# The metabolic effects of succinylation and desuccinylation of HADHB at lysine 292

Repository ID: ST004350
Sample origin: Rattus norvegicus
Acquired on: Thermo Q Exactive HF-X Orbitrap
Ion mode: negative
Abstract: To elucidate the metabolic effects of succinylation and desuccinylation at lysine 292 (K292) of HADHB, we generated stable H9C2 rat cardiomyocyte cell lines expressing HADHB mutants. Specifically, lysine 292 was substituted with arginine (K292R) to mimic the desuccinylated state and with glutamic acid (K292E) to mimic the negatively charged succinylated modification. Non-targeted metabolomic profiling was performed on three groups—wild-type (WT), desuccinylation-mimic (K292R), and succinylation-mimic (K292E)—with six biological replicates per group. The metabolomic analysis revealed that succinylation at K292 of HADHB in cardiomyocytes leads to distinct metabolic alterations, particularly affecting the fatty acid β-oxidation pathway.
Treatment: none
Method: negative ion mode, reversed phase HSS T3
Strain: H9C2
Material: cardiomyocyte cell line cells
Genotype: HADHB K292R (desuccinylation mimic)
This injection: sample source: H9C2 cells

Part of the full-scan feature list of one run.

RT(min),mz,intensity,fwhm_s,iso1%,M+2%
0.78,386.7152,2.3e7,8,-,-
0.78,442.6741,2.3e7,7,-,-
0.78,418.1099,1.7e7,4,-,-
0.78,328.8032,1.7e7,14,-,-
0.78,110.8979,1.5e7,14,-,-
0.78,204.0036,1.2e7,7,-,-
0.78,214.8361,1.2e7,7,-,-
0.78,382.7190,1.1e7,13,-,-
0.78,440.6808,9.7e6,7,-,-
0.78,618.5491,9.5e6,5,25,65
0.78,796.4146,8.6e6,6,-,-
0.78,400.6904,8.1e6,7,-,-
0.78,574.5619,8.0e6,5,-,-
0.78,448.6691,7.1e6,7,-,-
0.79,330.7998,2.4e7,14,-,-
0.79,332.7982,1.1e7,15,-,-
0.80,128.0344,2.3e7,4,-,-
0.80,306.0761,2.1e7,4,-,-
0.80,195.0441,2.0e7,3,-,-
0.80,185.9929,7.8e6,3,-,-
0.81,78.9580,2.1e7,4,-,-
0.81,348.8065,1.3e7,13,-,-
0.81,92.9317,1.2e7,10,-,-
0.81,466.7210,1.1e7,11,-,-
0.81,584.6335,1.0e7,15,-,-
0.81,524.6799,7.9e6,12,-,-
0.82,89.0234,1.1e8,4,4,-
0.82,116.0704,1.1e7,5,-,-
0.82,236.8836,8.9e6,12,-,-
0.82,468.7156,8.6e6,10,-,-
0.82,130.0861,7.7e6,5,-,-
0.84,116.9712,1.6e8,12,-,-
0.84,118.9682,5.4e7,11,-,-
0.84,292.8440,4.6e7,12,-,-
0.84,290.8476,3.6e7,12,-,-
0.84,232.8897,2.9e7,11,-,-
0.84,234.8867,2.8e7,11,-,-
0.84,294.8418,2.2e7,12,-,-
0.84,146.9822,2.0e7,6,-,-
0.84,350.8052,1.9e7,13,-,-
0.84,316.8897,1.6e7,5,-,-
0.84,314.8920,1.5e7,6,-,-
0.84,174.9303,1.5e7,11,-,-
0.84,352.8031,1.2e7,13,-,-
0.84,176.9273,1.0e7,12,-,-
0.84,198.9747,8.4e6,6,-,-
0.84,526.6758,8.4e6,10,-,-
0.84,586.6334,7.9e6,4,-,-
0.84,236.9308,7.6e6,11,-,-
0.84,490.7654,7.1e6,11,-,-
0.85,92.9226,1.2e7,3,-,-
0.85,408.7632,1.0e7,11,-,-
0.85,528.6579,7.8e6,11,-,-
0.86,94.9241,5.4e8,7,-,-
0.95,374.8510,9.4e6,3,-,-
0.95,372.8504,8.7e6,4,-,-
0.96,141.0156,1.3e8,2,4,-
0.96,256.9346,1.4e7,3,-,-
0.96,178.9722,1.2e7,12,-,-
0.96,198.9747,1.2e7,3,-,-
0.96,223.0186,1.2e7,2,-,-
0.96,338.9370,1.1e7,2,-,-
0.96,116.0705,1.1e7,3,-,-
0.96,114.0552,1.0e7,3,-,-
0.96,119.0337,9.1e6,4,-,-
0.96,258.9313,8.9e6,4,-,-
0.96,396.8940,7.0e6,2,-,-
0.97,237.0915,6.5e7,4,10,-
0.97,124.0061,5.3e7,4,-,-
0.97,139.9837,1.4e7,4,-,-
0.97,88.0394,1.2e7,4,-,-
0.99,215.0324,1.2e8,4,6,30
0.99,146.0449,1.1e8,4,6,-
0.99,160.8414,7.6e7,3,-,-
0.99,162.8382,7.5e7,3,-,-
0.99,145.0608,3.9e7,4,5,-
0.99,295.0487,2.6e7,4,10,32
0.99,164.8350,2.4e7,3,-,-
0.99,118.0500,2.1e7,4,-,-
0.99,132.0294,1.6e7,4,-,-
0.99,181.9653,9.4e6,7,-,-
1.00,418.1100,1.9e7,7,17,41
1.00,204.0036,1.3e7,5,-,-
1.00,199.8044,1.2e7,9,-,-
1.00,388.7576,1.0e7,8,-,-
1.00,195.0515,9.8e6,4,-,-
1.00,218.1030,8.8e6,3,-,-
1.00,274.8388,7.3e6,9,-,-
1.00,130.0608,7.0e6,4,-,-
1.01,154.9273,9.9e7,11,-,-
1.01,132.9454,6.6e7,14,-,-
1.01,156.9245,3.3e7,11,-,-
1.01,212.8855,3.1e7,10,-,-
1.01,134.9423,2.6e7,13,-,-
1.01,272.8418,2.3e7,9,-,-
1.01,270.8450,2.3e7,9,-,-
1.01,197.8076,2.3e7,9,-,-
1.01,214.8834,2.0e7,10,-,-
1.01,330.8000,1.7e7,9,-,-
1.01,328.8035,1.3e7,9,-,-
1.02,195.8100,1.9e7,10,-,-
1.02,332.7983,7.5e6,9,-,-
1.10,89.0234,5.1e7,5,-,-
1.10,229.0483,1.0e7,8,8,33
1.11,133.0129,3.4e7,5,4,-
1.11,332.8443,1.2e7,10,-,-
1.12,216.9274,4.5e7,5,-,-
1.12,274.8875,1.7e7,11,-,-
1.12,336.8871,1.6e7,4,-,-
1.12,394.8453,7.9e6,4,-,-
1.12,456.8442,7.3e6,3,-,-
1.12,198.9175,7.1e6,6,-,-
1.14,96.9686,1.2e9,10,0,1
1.14,78.9580,2.0e8,5,-,-
1.14,194.9452,5.6e7,7,-,-
1.14,176.9349,2.0e7,6,-,-
1.14,314.9046,9.7e6,9,-,-
1.14,134.8935,9.3e6,8,-,-
1.14,249.0393,8.9e6,3,-,-
1.14,187.0388,7.8e6,5,-,-
1.15,96.9589,2.2e8,4,-,-
1.15,426.0215,1.7e8,4,12,3
1.15,302.5329,5.0e7,3,-,-
1.15,151.0617,4.7e7,4,4,6
1.15,402.9939,3.6e7,4,9,-
1.15,662.1018,3.0e7,3,-,-
1.15,305.0683,2.6e7,4,25,-
1.15,404.0518,1.9e7,4,-,-
1.15,148.0425,1.8e7,4,7,-
1.15,760.0805,1.5e7,3,-,-
1.15,323.0275,1.2e7,3,-,-
1.15,402.0105,1.1e7,4,-,-
1.15,98.9549,9.8e6,4,-,-
1.15,442.0156,9.2e6,4,-,-
1.15,278.0436,8.8e6,3,-,-
1.15,303.0339,8.3e6,4,-,-
1.15,125.0000,8.2e6,5,-,-
1.16,306.0752,3.6e8,4,13,5
1.16,89.0235,3.2e8,8,4,1
1.16,195.0445,2.5e8,4,8,2
1.16,128.0341,1.6e8,4,6,-
1.16,346.0537,1.3e8,4,12,2
1.16,180.0659,1.0e8,4,10,-
1.16,191.0185,7.2e7,4,7,-
1.16,279.0389,5.5e7,4,11,31
1.16,112.9363,5.0e7,4,-,-
1.16,199.0365,5.0e7,4,-,-
1.16,611.1448,4.5e7,4,25,15
1.16,540.0512,3.7e7,4,18,9
1.16,606.0758,3.3e7,4,23,-
1.16,134.0463,1.9e7,4,-,-
1.16,189.0331,1.7e7,4,-,-
1.16,243.0619,1.6e7,4,17,-
1.16,87.0078,1.5e7,13,-,-
1.16,328.0593,1.3e7,4,17,-
1.16,444.0328,1.2e7,3,-,-
1.16,216.0431,1.2e7,4,-,-
1.16,272.0885,1.1e7,4,-,-
1.16,145.0130,1.1e7,4,-,-
1.16,194.0382,9.6e6,4,-,-
1.17,168.0460,2.0e8,5,9,-
1.17,266.0224,2.6e7,5,9,-
1.17,204.0223,2.3e7,5,8,31
1.17,116.0705,1.0e7,39,-,-
1.20,226.0043,1.3e7,4,14,35
1.22,130.0862,3.2e8,8,7,-
1.22,137.1301,2.5e8,6,6,-
1.22,92.9269,4.0e7,25,-,-
1.24,88.0393,1.2e7,13,-,-
1.25,114.0552,1.3e7,52,7,-
1.25,188.0452,7.9e6,11,-,-
1.25,218.1029,7.3e6,19,12,-
1.26,117.0180,1.4e7,15,-,-
1.31,94.9241,2.3e7,8,-,-
1.32,180.0658,2.4e7,4,-,-
1.35,87.0078,1.0e7,4,-,-
1.40,103.0389,7.6e6,16,-,-
1.47,87.0078,1.0e7,10,-,-
1.48,78.9580,5.3e7,39,-,-
1.52,365.1354,1.5e7,8,17,-
1.54,302.0650,4.2e7,9,12,30
1.54,326.1095,1.0e7,9,15,-
1.55,115.0390,9.7e7,14,6,1
1.55,134.0465,1.7e7,9,8,-
1.55,116.9712,1.3e7,28,-,-
1.56,178.9722,1.2e7,27,-,-
1.73,284.0302,1.1e7,11,12,-
1.75,147.0438,9.3e6,10,10,-
1.76,164.0710,4.1e8,9,10,1
1.76,351.1329,1.2e7,7,22,-
1.77,222.0297,2.5e7,11,10,30
1.77,246.0745,1.7e7,12,12,-
1.81,101.0232,1.5e7,307,-,-
1.81,87.0078,1.1e7,8,-,-
1.86,117.0546,2.8e7,10,5,-
1.86,92.9269,1.8e7,45,-,-
1.86,94.9241,1.2e7,31,-,-
1.92,87.0078,1.1e7,10,-,-
1.95,83.0240,7.1e6,2,-,-
2.05,218.1029,4.1e8,8,10,1
2.05,254.0802,2.7e7,8,11,33
2.05,276.0606,2.2e7,8,11,32
2.05,316.0800,2.1e7,8,11,-
2.05,338.0616,1.3e7,8,-,-
2.05,300.1068,1.2e7,9,15,-
2.05,88.0393,1.0e7,49,5,-
2.05,146.0809,8.6e6,8,7,-
2.06,87.0078,1.1e7,4,-,-
2.12,87.0078,1.1e7,4,-,-
2.14,514.2117,1.2e7,7,51,-
2.18,505.9877,1.8e7,34,13,-
2.18,87.0078,1.0e7,5,-,-
2.18,179.0379,8.9e6,14,-,-
2.23,89.0234,5.1e7,25,-,-
2.23,290.1167,1.1e7,7,15,-
2.24,208.1138,2.5e8,6,12,1
2.24,266.0717,1.8e7,7,11,33
2.24,207.1070,1.8e7,6,-,-
2.24,244.0897,9.5e6,6,11,35
2.24,328.0726,8.1e6,7,-,-
2.26,116.0496,7.7e6,6,-,-
2.26,434.1841,7.6e6,4,31,-
2.27,203.0822,1.9e8,6,12,1
2.27,261.0411,1.4e7,6,14,34
2.27,239.0593,7.5e6,6,15,38
2.28,285.0851,9.1e6,7,15,-
2.32,117.0547,2.0e7,14,-,-
2.34,94.9241,9.4e6,12,-,-
2.36,198.0319,1.7e8,6,10,32
2.36,255.9910,1.2e7,6,10,61
2.36,280.0349,1.1e7,6,14,31
2.36,87.0078,1.1e7,8,-,-
2.39,492.6988,1.3e7,6,50,-
2.41,181.0498,1.2e7,10,-,-
2.43,728.1546,8.7e6,7,27,12
2.44,449.1839,1.0e7,5,39,-
2.46,87.0078,1.1e7,6,-,-
2.49,89.0235,4.2e7,9,-,-
2.52,167.0194,1.8e7,7,-,-
2.53,94.9241,1.1e7,27,-,-
2.61,129.0547,5.9e8,17,6,1
2.62,83.0240,9.1e6,3,-,-
2.66,141.0158,6.1e7,170,5,-
2.66,89.0234,4.2e7,8,-,-
2.66,87.0078,1.1e7,5,-,-
2.67,134.0464,3.7e7,5,6,-
2.67,332.0596,3.7e7,6,14,40
2.67,356.1021,2.0e7,6,16,6
2.67,296.0820,7.2e6,6,12,-
2.73,87.0078,1.0e7,3,-,-
2.78,165.0177,1.3e7,11,8,-
2.83,89.0234,4.2e7,11,-,-
2.84,87.0078,1.1e7,12,-,-
2.96,178.0506,7.3e6,7,-,-
2.99,89.0234,4.0e7,4,-,-
3.07,87.0440,3.1e7,8,5,-
3.07,87.0078,1.2e7,19,-,-
3.07,94.9241,8.7e6,17,-,-
3.12,89.0234,4.5e7,20,-,-
3.18,231.0693,4.0e7,8,10,4
3.32,131.0705,4.5e7,9,7,1
3.35,209.0451,1.3e7,8,11,-
3.36,186.1126,1.4e7,6,8,-
3.36,87.0078,1.0e7,8,-,-
3.37,92.9268,9.8e6,7,-,-
3.40,213.9632,1.3e7,7,8,8
3.42,274.1114,8.0e7,5,13,3
3.42,196.1340,1.4e7,5,12,-
3.42,296.0931,1.4e7,6,15,-
3.45,121.0284,3.4e7,7,8,-
3.48,92.9268,8.9e6,7,-,-
3.50,89.0234,4.0e7,11,-,-
3.50,87.0078,1.0e7,3,-,-
3.53,307.1118,1.3e8,8,16,4
3.53,229.1339,3.0e7,8,14,1
3.53,351.1010,1.1e7,8,16,5
3.56,171.0655,1.4e7,8,10,3
3.56,373.0827,8.3e6,8,20,4
3.57,87.0078,1.2e7,9,-,-
3.58,173.0813,2.1e7,8,9,-
3.66,92.9268,8.7e6,7,-,-
3.69,159.1015,2.7e7,6,8,-
3.70,143.0701,7.7e6,60,10,-
3.72,151.0388,1.2e7,6,7,-
3.72,87.0078,1.1e7,6,-,-
3.79,92.9268,9.5e6,14,-,-
3.82,137.0233,2.8e7,9,8,-
3.85,573.2717,7.1e6,6,29,11
3.96,101.0597,2.8e7,6,6,-
3.99,353.0478,9.4e7,8,21,4
4.00,157.0860,1.9e7,22,-,-
4.01,87.0078,1.2e7,22,-,-
4.01,92.9269,8.1e6,56,-,-
4.10,232.9839,2.4e7,6,12,16
4.11,235.0001,3.1e8,7,12,9
4.11,278.9890,2.0e8,7,13,8
4.11,150.0010,2.7e7,7,12,3
4.11,174.9965,1.5e7,7,12,-
4.11,292.9595,7.7e6,6,-,-
4.13,241.0717,6.8e7,5,14,-
4.13,149.0088,2.5e7,5,-,-
4.14,165.0398,2.7e8,4,-,-
4.14,225.0616,1.6e8,4,-,-
4.14,166.0397,2.2e7,4,11,-
4.14,226.0613,2.0e7,4,-,-
4.14,167.0368,1.8e7,4,-,-
4.14,201.0169,1.3e7,5,-,-
4.14,227.0569,1.1e7,5,-,-
4.15,187.0964,2.7e8,5,10,1
4.16,331.1328,3.6e7,6,18,-
4.16,209.0791,2.2e7,6,12,-
4.16,125.0961,1.3e7,5,-,-
4.16,183.1023,1.3e7,5,14,-
4.17,292.1083,1.3e7,4,21,-
4.20,126.0600,2.4e9,6,8,-
4.20,125.0533,1.1e8,7,-,-
4.20,275.1105,4.8e7,5,12,-
4.20,208.0639,3.4e7,8,14,-
4.20,184.0181,1.9e7,7,12,31
4.20,78.9580,1.7e7,13,-,-
4.21,89.0234,4.5e7,46,-,-
4.21,270.0787,1.4e7,5,18,-
4.22,121.0284,3.6e8,6,8,-
4.22,454.1093,8.2e6,7,24,-
4.25,203.0315,8.2e6,7,-,-
4.27,173.1170,8.4e6,5,-,-
4.30,155.0703,7.5e6,7,8,-
4.31,223.0278,4.2e7,5,-,-
4.31,241.0376,1.7e7,5,17,8
4.31,277.0159,1.1e7,5,-,-
4.35,89.0234,4.1e7,8,-,-
4.35,87.0078,1.2e7,14,-,-
4.40,151.0387,7.7e6,6,8,-
4.42,329.1910,2.0e7,5,19,5
4.44,356.1266,2.3e7,7,17,-
4.44,183.1023,1.4e7,7,11,-
4.44,587.2868,7.4e6,5,28,-
4.49,89.0234,3.8e7,5,-,-
4.49,112.9846,2.5e7,29,-,-
4.50,182.9880,4.0e7,22,4,-
4.50,221.0809,3.4e7,4,12,-
4.50,207.1055,7.1e6,4,11,-
4.56,150.0009,1.7e9,5,7,4
4.56,138.0188,7.5e7,5,6,-
4.56,232.0039,1.3e7,5,12,-
4.57,224.0279,9.2e6,4,-,-
4.59,223.0277,5.3e7,4,-,-
4.59,241.0375,2.0e7,5,19,12
4.60,87.0078,1.2e7,16,-,-
4.62,317.0145,2.0e7,9,-,-
4.64,183.1023,1.7e7,5,12,-
4.64,159.1015,7.4e6,5,-,-
4.65,225.1123,1.4e7,4,13,-
4.65,78.9580,1.3e7,6,-,-
4.66,201.1130,2.4e7,4,12,-
4.70,302.1433,8.5e6,5,17,-
4.71,171.1015,2.4e8,12,10,1
4.71,137.0345,8.0e6,6,7,-
4.71,253.1048,8.0e6,11,15,-
4.72,192.0485,7.5e7,5,13,4
4.72,333.0917,6.4e7,5,18,4
4.72,89.0234,3.8e7,7,-,-
4.72,289.1007,1.5e7,5,18,-
4.81,470.1407,5.8e7,4,24,11
4.81,228.1596,1.4e7,4,11,-
4.82,173.1170,1.9e7,4,9,-
4.85,89.0234,4.1e7,4,-,-
4.86,126.1444,3.8e8,4,6,1
4.86,78.9580,1.3e7,36,-,-
4.86,365.1166,1.3e7,4,19,4
4.86,208.1477,8.9e6,4,-,-
4.87,125.1382,6.6e7,4,-,-
4.90,149.0597,1.6e7,4,11,-
4.91,115.0754,6.4e7,5,6,-
4.91,135.0442,1.0e7,7,8,-
4.92,183.0040,6.5e7,7,7,1
4.99,87.0078,1.1e7,24,-,-
5.01,197.1180,5.3e7,7,12,1
5.01,89.0234,4.1e7,15,-,-
5.01,169.0857,2.1e7,5,11,-
5.01,125.0961,9.3e6,5,8,-
5.04,152.0340,8.9e6,5,9,-
5.06,161.0595,5.2e7,4,9,-
5.06,146.0363,2.6e7,4,9,-
5.06,221.0809,1.6e7,4,12,-
5.06,133.0648,8.4e6,5,10,-
5.07,165.9781,5.8e7,4,7,9
5.07,215.1288,2.5e7,4,11,-
5.07,188.9508,1.8e7,5,8,63
5.10,119.0337,5.1e7,320,-,-
5.14,89.0234,3.8e7,3,-,-
5.15,149.0597,7.8e6,5,9,-
5.16,357.0625,1.1e7,5,18,-
5.17,87.0078,1.1e7,5,-,-
5.17,253.1437,8.2e6,4,15,-
5.19,242.1764,2.5e8,4,14,2
5.19,278.1528,9.4e6,4,15,27
5.20,89.0234,3.8e7,21,-,-
5.20,173.1170,9.3e6,5,9,-
5.21,201.1129,1.4e7,5,9,-
